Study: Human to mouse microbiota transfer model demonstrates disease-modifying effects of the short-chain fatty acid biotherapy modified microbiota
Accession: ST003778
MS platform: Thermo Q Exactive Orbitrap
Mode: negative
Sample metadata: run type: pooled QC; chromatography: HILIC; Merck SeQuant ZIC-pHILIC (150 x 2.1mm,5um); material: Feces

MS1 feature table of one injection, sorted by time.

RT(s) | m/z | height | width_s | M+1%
750 | 98.9667 | 2.7e5 | 18 | -
750 | 587.7973 | 4.9e4 | 11 | -
751 | 150.0420 | 7.1e4 | 15 | -
752 | 140.9861 | 5.8e4 | 94 | -
752 | 182.9555 | 5.7e4 | 122 | -
752 | 425.8424 | 5.2e4 | 26 | -
753 | 146.9794 | 5.1e4 | 174 | -
753 | 100.9923 | 5.5e4 | 19 | -
753 | 633.1742 | 4.8e4 | 131 | -
755 | 290.0880 | 9.9e4 | 22 | -
758 | 154.0486 | 6.7e4 | 16 | -
759 | 198.0382 | 9.4e4 | 13 | -
759 | 365.9767 | 5.0e4 | 11 | -
759 | 924.6687 | 4.6e4 | 11 | -
760 | 389.1674 | 8.8e4 | 14 | -
760 | 251.1015 | 6.2e4 | 8 | -
760 | 594.0602 | 5.4e4 | 14 | -
760 | 431.9483 | 5.0e4 | 13 | -
761 | 89.0243 | 3.1e5 | 14 | -
761 | 122.9751 | 2.1e5 | 93 | -
761 | 537.9125 | 6.1e4 | 11 | -
761 | 337.1042 | 5.4e4 | 12 | -
761 | 325.9843 | 5.1e4 | 9 | -
761 | 413.3994 | 4.4e4 | 13 | -
762 | 171.0773 | 7.4e4 | 13 | -
763 | 572.0792 | 3.1e5 | 13 | 20
763 | 342.0761 | 1.4e5 | 16 | 17
763 | 285.5365 | 7.0e4 | 9 | -
763 | 100.9784 | 5.8e4 | 22 | -
764 | 126.9049 | 7.5e4 | 41 | -
766 | 253.0861 | 3.9e5 | 14 | 10
766 | 320.0920 | 6.6e4 | 13 | -
766 | 405.8459 | 6.3e4 | 52 | -
766 | 651.7729 | 5.4e4 | 15 | -
766 | 646.1050 | 4.7e4 | 14 | -
767 | 89.0243 | 2.7e5 | 8 | -
767 | 487.2538 | 8.2e4 | 13 | 28
768 | 98.9667 | 2.4e5 | 16 | -
768 | 356.8843 | 2.0e5 | 67 | -
769 | 545.8083 | 7.1e4 | 24 | -
